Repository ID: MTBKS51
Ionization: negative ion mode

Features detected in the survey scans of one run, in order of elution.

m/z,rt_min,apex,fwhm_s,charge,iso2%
138.900,18.44,3.0e0,5,-,-
132.867,18.45,9.1e0,4,-,-
130.888,18.46,1.1e1,2,-,-
588.671,18.46,8.1e0,3,-,-
643.639,18.46,3.0e0,4,-,-
159.890,18.47,8.1e0,4,-,-
401.787,18.47,4.1e0,3,-,-
217.863,18.48,3.2e1,8,-,-
174.879,18.48,1.9e1,14,-,-
171.879,18.48,4.1e0,4,-,-
263.864,18.49,2.9e1,3,-,-
162.892,18.49,1.3e1,4,-,-
134.859,18.49,1.1e1,6,-,-
186.889,18.49,5.1e0,4,-,-
180.899,18.49,1.3e1,4,-,-
162.980,18.49,8.8e0,5,-,-
461.783,18.49,5.1e0,4,-,-
540.721,18.49,3.0e0,4,-,-
129.883,18.50,8.1e0,4,-,-
629.678,18.50,3.0e0,6,-,-
173.872,18.51,3.6e1,5,-,-
263.868,18.51,2.5e1,10,-,-
218.872,18.51,1.4e1,4,-,-
117.940,18.51,4.8e0,3,-,-
208.840,18.51,3.6e0,4,-,-
264.864,18.52,6.1e0,4,-,-
342.800,18.52,4.1e0,4,-,-
178.979,18.54,5.1e0,4,-,-
103.956,18.54,3.0e0,4,-,-
142.891,18.54,3.0e0,4,-,-
234.914,18.56,6.9e0,4,-,-
370.757,18.56,3.0e0,4,-,-
230.877,18.57,5.1e0,5,-,-
525.713,18.57,5.1e0,7,-,-
116.926,18.59,1.1e1,8,-,-
115.922,18.59,7.1e0,7,-,-
129.887,18.59,6.1e0,3,-,-
182.902,18.59,4.1e0,4,-,-
190.926,18.60,3.0e1,4,-,-
136.912,18.60,4.1e0,3,-,-
